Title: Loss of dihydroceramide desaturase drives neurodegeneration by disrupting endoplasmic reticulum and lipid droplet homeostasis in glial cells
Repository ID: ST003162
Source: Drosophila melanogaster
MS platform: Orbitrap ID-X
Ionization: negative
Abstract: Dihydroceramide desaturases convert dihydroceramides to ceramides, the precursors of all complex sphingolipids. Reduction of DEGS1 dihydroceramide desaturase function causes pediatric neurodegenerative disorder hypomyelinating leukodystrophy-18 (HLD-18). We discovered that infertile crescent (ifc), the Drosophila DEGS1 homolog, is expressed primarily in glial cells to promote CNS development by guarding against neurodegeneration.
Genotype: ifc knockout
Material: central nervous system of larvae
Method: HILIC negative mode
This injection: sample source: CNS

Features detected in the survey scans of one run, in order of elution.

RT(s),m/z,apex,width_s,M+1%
832,143.108,2.6e3,12,-
832,88.988,2.5e3,22,-
832,191.020,2.3e3,12,-
832,317.860,2.1e3,39,-
832,67.030,1.8e3,12,-
832,118.009,1.8e3,22,-
834,194.906,8.8e3,6,-
834,116.927,5.4e3,10,-
834,99.926,5.2e3,6,-
834,112.040,2.9e3,12,-
834,158.950,2.7e3,29,-
834,94.030,2.7e3,23,-
834,162.982,2.7e3,10,-
834,105.046,2.4e3,10,-
834,160.025,2.1e3,39,-
834,81.046,2.0e3,31,-
836,416.867,3.3e3,113,-
836,154.026,2.4e3,25,-
836,131.035,2.0e3,12,-
838,130.087,2.0e4,35,-
838,94.993,1.9e4,16,-
838,88.040,9.7e3,43,-
838,99.019,9.2e3,21,-
838,74.994,5.6e3,12,-
838,548.868,5.4e3,126,-
838,112.984,5.1e3,27,-
838,526.885,4.4e3,41,-
838,68.013,4.3e3,64,-
838,115.040,3.3e3,8,-
838,112.004,3.3e3,14,-
838,154.942,3.1e3,14,-
838,155.046,2.9e3,35,-
838,216.922,2.8e3,33,-
838,129.019,2.5e3,12,-
838,122.036,2.1e3,27,-
838,158.082,2.0e3,25,-
838,73.029,1.8e3,31,-
840,78.959,4.6e3,12,-
840,158.950,2.8e3,15,-
840,138.935,2.4e3,41,-
840,132.057,2.4e3,29,-
840,115.051,2.3e3,29,-
840,150.989,2.3e3,31,-
842,74.025,2.3e4,23,-
842,96.960,5.9e3,37,-
842,105.046,2.5e3,41,-
844,124.040,4.6e3,14,-
844,130.051,3.9e3,27,-
844,112.004,3.8e3,8,-
844,129.056,3.2e3,31,-
844,283.259,2.5e3,10,-
844,113.024,2.1e3,45,-
844,234.932,2.0e3,66,-
844,144.066,1.8e3,29,-
846,125.900,4.6e3,25,-
846,137.035,3.9e3,25,-
846,112.040,3.5e3,21,-
846,136.040,3.3e3,17,-
846,98.967,3.2e3,17,-
846,94.030,2.8e3,19,-
846,155.046,2.3e3,21,-
846,88.988,2.1e3,17,-
846,93.035,2.1e3,15,-
846,125.024,1.9e3,21,-
846,162.982,1.9e3,10,-
848,156.943,6.8e3,70,-
848,117.019,4.1e3,25,-
848,67.030,1.8e3,21,-
850,150.056,2.2e3,25,-
850,157.087,1.9e3,14,-
851,90.971,1.7e4,180,-
851,74.994,6.0e3,10,-
851,96.009,3.4e3,10,-
851,103.015,3.3e3,27,-
851,107.025,3.3e3,17,-
851,123.056,3.1e3,14,-
851,116.927,2.7e3,12,-
851,120.057,2.4e3,41,-
851,143.108,2.2e3,15,-
851,148.061,2.2e3,35,-
851,120.972,2.0e3,37,-
851,116.959,2.0e3,39,-
851,418.843,1.9e3,74,-
851,117.929,1.9e3,12,-
853,68.014,1.7e4,12,-
853,115.040,3.1e3,17,-
855,98.967,3.3e3,37,-
855,396.861,2.8e3,107,-
857,89.024,1.9e4,58,-
857,137.036,4.1e3,29,-
857,127.015,2.5e3,27,-
857,118.009,2.2e3,41,-
857,154.026,1.9e3,10,-
859,114.936,3.2e3,15,-
859,166.957,2.8e3,33,-
859,141.030,2.6e3,17,-
861,74.025,2.2e4,8,-
861,142.051,5.8e3,110,-
861,124.040,4.7e3,19,-
861,85.029,3.5e3,29,-
861,110.025,2.6e3,8,-
861,108.045,2.0e3,21,-
861,130.041,1.9e3,14,-
863,113.036,1.8e4,12,4
863,126.903,6.2e3,14,-
863,138.031,4.0e3,8,-
863,111.056,4.0e3,21,-
863,194.906,2.7e3,12,-
863,127.015,2.6e3,10,-
863,93.034,2.5e3,14,-
863,142.041,2.3e3,41,-
863,162.031,2.2e3,15,-
863,107.050,2.2e3,14,-
863,147.030,2.0e3,33,-
863,171.139,1.9e3,83,-
863,118.030,1.8e3,10,-
865,86.025,3.5e3,107,-
865,151.051,2.3e3,43,-
867,87.045,4.0e3,99,-
867,136.051,3.3e3,12,-
867,129.019,2.9e3,25,-
867,154.960,2.0e3,37,-
867,158.082,1.9e3,14,-
869,135.045,1.2e4,176,-
869,74.994,6.3e3,58,-
869,111.020,5.4e3,97,-
869,118.041,3.1e3,21,-
869,116.025,2.7e3,14,-
871,106.041,4.2e3,19,-
871,130.051,4.0e3,29,-
871,127.051,2.9e3,8,-
871,162.982,2.6e3,21,-
871,155.046,2.1e3,10,-
871,144.057,1.9e3,35,-
871,99.926,1.8e3,19,-
873,82.030,1.6e4,93,-
873,93.019,5.4e3,23,-
873,173.495,4.4e3,14,-
873,136.040,3.5e3,29,-
873,85.029,3.4e3,10,-
873,125.899,3.4e3,47,-
873,123.056,3.1e3,17,-
873,107.934,3.1e3,16,-
873,110.025,3.1e3,14,-
873,94.001,2.4e3,25,-
873,157.949,2.3e3,10,-
873,162.031,2.0e3,16,-
875,89.024,2.0e4,14,-
875,121.041,1.3e4,191,-
875,171.103,3.4e3,64,-
875,283.259,2.9e3,37,-
875,107.050,2.9e3,21,-
875,143.035,2.8e3,45,-
875,130.041,2.7e3,19,-
875,410.850,2.6e3,14,-
875,135.056,2.4e3,39,-
875,154.026,2.3e3,31,-
875,158.950,2.3e3,12,-
875,143.108,2.2e3,62,-
875,108.045,2.1e3,10,-
875,150.056,1.9e3,31,-
875,153.030,1.8e3,45,-
877,130.087,2.2e4,60,-
877,100.040,5.8e3,109,-
877,133.041,3.9e3,31,-
877,93.034,2.6e3,12,-
877,141.030,2.5e3,10,-
879,91.030,1.8e4,50,-
879,88.039,8.1e3,8,-
879,93.019,5.9e3,23,-
879,139.051,2.9e3,14,-
879,116.025,2.9e3,10,-
879,125.024,2.4e3,23,-
879,132.057,2.1e3,25,-
879,122.036,2.0e3,25,-
880,74.025,2.4e4,25,-
880,255.229,7.5e3,25,-
880,111.056,3.8e3,12,-
880,171.067,3.6e3,14,-
880,108.020,3.0e3,43,-
880,105.046,2.4e3,10,-
880,116.934,2.3e3,17,-
880,108.045,2.1e3,17,-
880,143.071,2.0e3,35,-
880,151.051,2.0e3,19,-
880,110.036,1.9e3,19,-
882,138.031,4.8e3,27,-
882,102.020,4.7e3,138,-
882,96.960,4.1e3,25,-
882,78.959,4.1e3,33,-
882,96.009,4.1e3,31,-
882,94.030,2.5e3,12,-
882,127.015,2.4e3,52,-
882,157.087,2.2e3,54,-
882,81.046,2.1e3,19,-
882,118.009,2.1e3,12,-
882,67.030,2.0e3,19,-
882,187.097,1.9e3,29,-
884,94.980,4.7e3,10,-
884,118.041,3.1e3,23,-
